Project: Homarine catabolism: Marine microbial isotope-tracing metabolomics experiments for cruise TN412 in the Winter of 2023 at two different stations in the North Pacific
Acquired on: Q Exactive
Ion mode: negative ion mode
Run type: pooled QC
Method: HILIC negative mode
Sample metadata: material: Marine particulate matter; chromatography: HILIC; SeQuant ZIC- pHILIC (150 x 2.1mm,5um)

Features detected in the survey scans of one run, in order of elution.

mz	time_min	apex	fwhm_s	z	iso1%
183.052	23.70	4.6e4	10	-	-
198.052	23.70	4.5e4	9	-	-
123.066	23.70	4.3e4	8	-	-
147.067	23.71	2.5e5	49	-	-
61.001	23.71	2.2e5	6	-	-
144.056	23.71	2.1e5	47	-	-
174.067	23.71	1.2e5	47	-	-
216.089	23.71	1.1e5	59	-	-
142.040	23.71	1.1e5	47	-	-
232.084	23.71	1.1e5	17	-	-
147.055	23.71	9.7e4	18	-	-
228.089	23.71	7.8e4	25	-	-
156.056	23.71	7.3e4	24	-	-
162.078	23.71	7.1e4	17	-	-
64.018	23.71	6.6e4	40	-	-
122.043	23.71	6.6e4	26	-	-
117.029	23.71	5.1e4	15	-	-
87.027	23.71	4.5e4	13	-	-
151.062	23.73	1.7e5	47	-	-
214.081	23.73	1.1e5	14	-	-
169.051	23.73	6.2e4	20	-	-
215.057	23.73	5.6e4	34	-	-
145.040	23.73	5.5e4	61	-	-
229.073	23.73	4.7e4	16	-	-
216.052	23.73	4.4e4	7	-	-
119.060	23.74	8.8e4	7	-	-
95.060	23.74	7.3e4	57	-	-
246.100	23.74	5.5e4	35	-	-
183.041	23.74	5.4e4	5	-	-
94.012	23.74	5.2e4	17	-	-
147.019	23.74	5.2e4	13	-	-
171.138	23.74	4.7e4	23	-	-
61.001	23.76	3.7e5	22	-	-
201.041	23.76	4.0e4	16	-	-
61.036	23.77	7.5e4	14	-	-
174.940	23.79	5.4e4	17	-	-
133.051	23.81	3.9e5	77	-	-
162.066	23.81	3.7e5	67	-	-
94.004	23.81	3.7e5	64	-	-
116.024	23.81	3.2e5	58	-	-
173.046	23.81	2.7e5	63	-	-
147.030	23.81	2.0e5	21	-	-
117.020	23.81	1.8e5	43	-	-
96.056	23.81	1.6e5	67	-	-
146.071	23.81	1.3e5	59	-	-
123.030	23.81	1.2e5	39	-	-
189.041	23.81	1.2e5	41	-	-
220.084	23.81	1.0e5	39	-	-
200.057	23.81	9.3e4	48	-	-
80.000	23.81	8.5e4	31	-	-
164.082	23.81	8.2e4	52	-	-
244.084	23.81	7.7e4	46	-	-
148.014	23.81	7.6e4	40	-	-
107.037	23.81	6.9e4	20	-	-
124.003	23.81	5.9e4	17	-	-
120.019	23.82	4.1e5	69	-	-
165.041	23.82	1.8e5	81	-	-
190.073	23.82	1.3e5	35	-	-
180.077	23.82	1.2e5	37	-	-
164.057	23.82	8.4e4	12	-	-
118.004	23.82	7.6e4	37	-	-
146.054	23.82	7.5e4	41	-	-
165.066	23.82	7.0e4	30	-	-
174.078	23.82	5.9e4	48	-	-
248.966	23.82	5.0e4	21	-	-
169.025	23.82	4.7e4	27	-	-
100.022	23.82	3.8e4	23	-	-
75.993	23.84	4.1e5	493	-	-
119.048	23.84	4.8e4	30	-	-
146.046	23.84	4.1e4	5	-	-
61.001	23.85	2.7e5	7	-	-
85.028	23.85	1.2e5	58	-	-
98.966	23.87	5.4e4	29	-	-
67.001	23.87	5.1e4	9	-	-
158.071	23.87	4.8e4	14	-	-
178.062	23.88	2.8e5	92	-	-
61.027	23.88	6.9e4	14	-	-
176.065	23.88	5.0e4	33	-	-
256.947	23.88	4.7e4	19	-	-
201.078	23.90	1.3e5	41	-	-
108.044	23.90	1.2e5	35	-	-
160.062	23.90	1.0e5	26	-	-
230.068	23.90	7.9e4	54	-	-
89.980	23.90	6.6e4	20	-	-
87.027	23.90	5.5e4	41	-	-
258.100	23.90	4.1e4	10	-	-
197.068	23.91	5.8e4	31	-	-
196.062	23.91	5.1e4	22	-	-
175.025	23.91	4.3e4	18	-	-
184.036	23.91	3.7e4	8	-	-
111.055	23.93	4.2e5	26	-	-
104.024	23.93	2.3e5	75	-	-
71.024	23.93	4.9e4	8	-	-
196.036	23.93	4.3e4	10	-	-
118.013	23.93	4.2e4	14	-	-
110.043	23.95	2.8e5	62	-	-
117.045	23.95	8.9e4	28	-	-
128.045	23.95	8.4e4	47	-	-
178.073	23.95	5.5e4	50	-	-
226.073	23.95	5.4e4	36	-	-
81.008	23.95	5.3e4	50	-	-
147.019	23.95	4.8e4	7	-	-
234.099	23.95	4.4e4	9	-	-
134.071	23.96	1.5e5	60	-	-
149.962	23.96	7.3e4	42	-	-
219.052	23.96	6.3e4	23	-	-
98.043	23.96	6.2e4	8	-	-
153.049	23.96	5.3e4	47	-	-
124.039	23.98	1.0e5	22	-	-
93.045	23.98	8.7e4	46	-	-
125.071	23.98	7.2e4	71	-	-
139.062	23.98	6.6e4	46	-	-
169.051	23.98	4.8e4	20	-	-
131.990	23.98	4.1e4	7	-	-
236.079	23.98	3.8e4	5	-	-
214.081	23.99	1.2e5	44	-	-
80.024	23.99	7.3e4	35	-	-
183.041	23.99	5.9e4	17	-	-
163.025	23.99	4.2e4	24	-	-
179.065	23.99	4.2e4	10	-	-
240.089	23.99	4.1e4	9	-	-
226.918	23.99	3.7e4	10	-	-
148.961	24.01	3.7e5	37	-	-
61.017	24.01	3.6e5	5	-	-
124.022	24.01	4.8e4	6	-	-
73.039	24.01	4.7e4	8	-	-
76.003	24.02	3.6e5	57	-	-
137.046	24.02	2.2e5	4	-	-
84.008	24.04	3.6e5	30	-	-
106.016	24.04	6.6e4	17	-	-
100.039	24.05	3.0e5	92	-	-
96.019	24.05	1.5e5	45	-	-
117.020	24.05	1.5e5	7	-	-
184.062	24.05	8.5e4	19	-	-
80.013	24.05	8.4e4	43	-	-
151.014	24.05	7.1e4	35	-	-
152.082	24.05	3.9e4	24	-	-
141.030	24.07	3.1e5	34	-	-
69.016	24.07	1.8e5	63	-	-
116.034	24.07	1.6e5	47	-	-
154.025	24.07	1.2e5	22	-	-
167.057	24.07	1.1e5	45	-	-
142.061	24.07	9.2e4	25	-	-
162.078	24.07	5.8e4	17	-	-
215.057	24.07	5.8e4	6	-	-
107.037	24.07	5.5e4	8	-	-
124.003	24.07	5.5e4	9	-	-
248.079	24.07	5.3e4	19	-	-
215.009	24.07	4.8e4	9	-	-
90.018	24.09	7.7e4	12	-	-
61.036	24.09	7.7e4	15	-	-
70.029	24.09	5.7e4	37	-	-
114.038	24.09	4.1e4	25	-	-
165.066	24.09	3.9e4	5	-	-
97.011	24.10	4.8e4	12	-	-
61.001	24.12	1.5e5	5	-	-
165.077	24.12	1.0e5	48	-	-
119.035	24.12	9.7e4	53	-	-
192.041	24.12	8.8e4	25	-	-
194.068	24.12	4.7e4	9	-	-
87.008	24.13	2.6e5	45	-	-
168.041	24.13	2.4e5	81	-	-
112.014	24.13	1.1e5	41	-	-
114.030	24.13	7.8e4	16	-	-
102.988	24.13	5.3e4	26	-	-
115.003	24.13	4.2e4	13	-	-
94.992	24.15	3.0e5	115	-	-
61.018	24.15	1.9e5	5	-	-
205.159	24.15	5.3e4	11	-	-
212.236	24.15	4.6e4	5	-	-
211.911	24.15	4.2e4	4	-	-
126.066	24.16	7.8e4	23	-	-
117.029	24.16	6.4e4	60	-	-
146.046	24.16	5.1e4	5	-	-
112.039	24.18	2.8e5	76	-	-
84.027	24.18	2.6e5	91	-	-
149.035	24.18	2.6e5	87	-	-
117.020	24.18	1.3e5	5	-	-
130.014	24.18	1.1e5	16	-	-
138.038	24.18	9.5e4	38	-	-
94.012	24.18	7.0e4	8	-	-
157.025	24.18	5.7e4	39	-	-
181.036	24.18	5.5e4	8	-	-
193.036	24.18	5.4e4	7	-	-
260.079	24.18	5.4e4	5	-	-
165.066	24.18	5.1e4	13	-	-
186.051	24.18	5.0e4	7	-	-
142.014	24.18	4.9e4	5	-	-
121.059	24.18	4.4e4	17	-	-
176.065	24.19	5.9e4	8	-	-
208.949	24.19	5.2e4	46	-	-
107.011	24.19	4.8e4	6	-	-
118.029	24.19	4.4e4	14	-	-
106.016	24.21	8.6e4	9	-	-
108.027	24.22	1.0e5	43	-	-
136.039	24.22	5.0e4	8	-	-
107.060	24.24	5.8e4	7	-	-
93.033	24.25	3.6e5	32	-	-
61.027	24.25	7.8e4	27	-	-
108.008	24.25	6.4e4	57	-	-
113.023	24.25	3.9e4	6	-	-
73.028	24.27	1.6e5	299	-	-
191.093	24.27	7.2e4	13	-	-
98.966	24.27	4.9e4	12	-	-
117.019	24.29	1.2e5	8	-	-
112.998	24.29	7.9e4	44	-	-
112.027	24.29	6.8e4	33	-	-
112.984	24.29	6.2e4	30	-	-
157.061	24.30	6.3e4	21	-	-
115.075	24.32	2.8e5	118	-	-
83.993	24.32	6.7e4	53	-	-
179.046	24.32	6.2e4	43	-	-
110.037	24.32	5.8e4	36	-	-
178.025	24.32	5.6e4	17	-	-
180.957	24.32	4.6e4	6	-	-
61.998	24.33	1.1e5	24	-	-
89.980	24.33	7.3e4	10	-	-
109.023	24.33	6.4e4	61	-	-
84.044	24.35	7.3e4	65	-	-
246.100	24.35	4.2e4	14	-	-
155.045	24.36	2.5e5	73	-	-
61.017	24.36	1.8e5	15	-	-
106.016	24.36	7.9e4	7	-	-
103.003	24.36	7.7e4	58	-	-
147.019	24.36	6.2e4	11	-	-
71.024	24.36	5.7e4	21	-	-
162.049	24.36	4.7e4	12	-	-
256.947	24.36	4.7e4	9	-	-
143.045	24.38	1.7e5	41	-	-
88.003	24.38	1.6e5	68	-	-
162.078	24.38	5.8e4	9	-	-
146.054	24.38	4.6e4	29	-	-
149.054	24.39	1.0e5	12	-	-
136.039	24.39	5.9e4	9	-	-
169.025	24.39	5.5e4	17	-	-
184.062	24.39	4.9e4	20	-	-
198.078	24.39	4.8e4	8	-	-
107.011	24.39	4.3e4	11	-	-
84.019	24.41	3.9e5	72	-	-
126.030	24.41	3.4e5	58	-	-
116.024	24.41	3.3e5	35	-	-
135.019	24.41	2.9e5	71	-	-
101.034	24.41	2.8e5	81	-	-
151.050	24.41	2.8e5	91	-	-
153.030	24.41	2.7e5	74	-	-
79.029	24.41	2.1e5	93	-	-
180.041	24.41	1.8e5	72	-	-
124.014	24.41	1.7e5	36	-	-
156.041	24.41	1.7e5	58	-	-
117.020	24.41	1.4e5	10	-	-
144.029	24.41	1.2e5	11	-	-
142.025	24.41	9.0e4	13	-	-
163.025	24.41	8.5e4	11	-	-
174.030	24.41	7.6e4	14	-	-
64.018	24.41	7.5e4	17	-	-
244.084	24.41	7.4e4	16	-	-
100.998	24.41	7.4e4	65	-	-
198.052	24.41	7.0e4	14	-	-
161.035	24.41	6.9e4	39	-	-
128.009	24.41	5.5e4	23	-	-
174.078	24.41	5.2e4	4	-	-
157.011	24.41	5.1e4	12	-	-
211.062	24.41	5.1e4	7	-	-
210.052	24.41	4.4e4	16	-	-
115.003	24.41	4.0e4	7	-	-
127.050	24.42	4.1e5	62	-	-
141.030	24.42	3.9e5	19	-	-
97.003	24.42	3.2e5	73	-	-
129.030	24.42	3.0e5	79	-	-
154.061	24.42	2.6e5	92	-	-
127.014	24.42	2.3e5	44	-	-
115.050	24.42	1.6e5	52	-	-
170.056	24.42	1.6e5	13	-	-
112.050	24.42	1.4e5	43	-	-
123.030	24.42	1.4e5	46	-	-
166.025	24.42	1.1e5	8	-	-
93.028	24.42	1.0e5	11	-	-
124.003	24.42	9.2e4	11	-	-
195.052	24.42	9.1e4	52	-	-
93.020	24.42	6.8e4	15	-	-
215.057	24.42	5.7e4	22	-	-
248.079	24.42	5.7e4	11	-	-
219.052	24.42	5.6e4	30	-	-
197.068	24.42	5.5e4	17	-	-
176.065	24.42	5.3e4	7	-	-
216.052	24.42	4.6e4	16	-	-
131.045	24.42	4.4e4	6	-	-
118.029	24.42	4.3e4	9	-	-
183.052	24.42	4.1e4	21	-	-
184.036	24.42	3.7e4	11	-	-
141.066	24.44	8.8e4	66	-	-
63.961	24.44	8.0e4	10	-	-
122.071	24.44	5.0e4	23	-	-
151.025	24.45	7.2e4	18	-	-
64.005	24.45	5.7e4	6	-	-
117.020	24.48	1.2e5	6	-	-
215.009	24.48	6.0e4	7	-	-
61.037	24.48	4.8e4	7	-	-
125.054	24.48	4.3e4	8	-	-
85.998	24.48	3.8e4	13	-	-
77.990	24.56	5.0e4	10	-	-
185.056	24.56	4.3e4	16	-	-
132.029	24.59	5.3e4	14	-	-
162.078	24.59	3.7e4	9	-	-
169.051	24.59	3.6e4	8	-	-
155.035	24.61	5.2e4	6	-	-
82.960	24.61	4.8e4	11	-	-
119.048	24.61	3.9e4	15	-	-
198.956	24.62	3.8e4	6	-	-
157.025	24.64	3.9e4	7	-	-
140.965	24.67	4.1e5	11	-	-
114.038	24.68	5.9e4	13	-	-
101.982	24.68	5.6e4	9	-	-
188.954	24.68	4.2e4	18	-	-
238.949	24.70	5.3e4	15	-	-
292.905	24.70	5.1e4	9	-	-
115.003	24.70	3.9e4	6	-	-
104.034	24.71	5.9e4	17	-	-
398.870	24.71	5.9e4	6	-	-
81.008	24.71	5.8e4	11	-	-
117.091	24.71	5.4e4	5	-	-
94.012	24.71	3.9e4	13	-	-
152.082	24.71	3.7e4	10	-	-
87.019	24.73	2.0e5	28	-	-
153.049	24.73	5.3e4	5	-	-
61.027	24.73	4.9e4	7	-	-
61.988	24.74	1.0e5	6	-	-
185.046	24.74	7.7e4	10	-	-
100.998	24.74	7.1e4	17	-	-
107.011	24.74	4.5e4	7	-	-
126.030	24.76	3.1e5	21	-	-
112.003	24.76	2.2e5	74	-	-
136.014	24.76	2.0e5	27	-	-
126.019	24.76	2.0e5	20	-	-
132.019	24.76	1.7e5	21	-	-
109.003	24.76	1.6e5	26	-	-
177.041	24.76	1.6e5	20	-	-
165.077	24.76	1.1e5	18	-	-
220.084	24.76	7.8e4	9	-	-
158.046	24.76	6.6e4	11	-	-
122.071	24.76	4.0e4	5	-	-
203.093	24.76	4.0e4	7	-	-
105.032	24.76	3.8e4	9	-	-
61.115	24.78	1.9e5	13	-	-
117.020	24.78	1.7e5	9	-	-
129.091	24.78	1.1e5	21	-	-
164.065	24.78	8.3e4	10	-	-
157.061	24.78	7.3e4	14	-	-
174.041	24.78	5.4e4	35	-	-
164.057	24.78	4.7e4	20	-	-
87.008	24.79	2.8e5	46	-	-
142.962	24.79	1.2e5	16	-	-
94.040	24.79	1.2e5	20	-	-
63.961	24.79	8.2e4	8	-	-
63.999	24.79	6.7e4	20	-	-
171.040	24.79	6.1e4	12	-	-
106.029	24.79	4.8e4	9	-	-
92.013	24.81	1.2e5	16	-	-
141.965	24.81	1.1e5	17	-	-
106.016	24.81	7.6e4	10	-	-
219.088	24.81	7.5e4	20	-	-
103.029	24.81	6.0e4	85	-	-
61.016	24.82	3.5e5	5	-	-
131.035	24.82	3.5e5	21	-	-
135.030	24.82	2.8e5	27	-	-
143.045	24.82	1.8e5	24	-	-
161.035	24.82	7.5e4	7	-	-
158.975	24.82	4.9e4	5	-	-
179.057	24.84	3.2e5	20	-	-
205.073	24.84	2.1e5	19	-	-
203.057	24.84	1.6e5	20	-	-
196.072	24.84	1.2e5	4	-	-
206.068	24.84	1.1e5	9	-	-
96.032	24.84	9.7e4	18	-	-
135.038	24.84	9.6e4	16	-	-
140.034	24.84	9.4e4	9	-	-
112.022	24.84	8.7e4	15	-	-
114.985	24.84	8.4e4	17	-	-
126.038	24.84	8.0e4	13	-	-
192.077	24.84	8.0e4	16	-	-
223.083	24.84	7.6e4	15	-	-
165.066	24.84	5.8e4	17	-	-
135.019	24.85	3.7e5	13	-	-
222.915	24.85	3.6e5	14	-	-
61.017	24.85	3.5e5	6	-	-
124.039	24.85	1.4e5	20	-	-
184.072	24.85	7.2e4	16	-	-
248.079	24.85	5.4e4	9	-	-
262.908	24.87	2.3e5	13	-	-
394.851	24.87	1.6e5	10	-	-
357.386	24.88	1.7e5	7	-	-
117.020	24.88	1.4e5	8	-	-
102.055	24.88	1.1e5	19	-	-
181.073	24.88	9.7e4	16	-	-
88.039	24.88	8.1e4	21	-	-
144.019	24.88	7.7e4	16	-	-
114.030	24.88	7.7e4	14	-	-
354.892	24.88	7.6e4	7	-	-
143.035	24.88	7.5e4	16	-	-
286.923	24.90	3.5e5	9	-	-
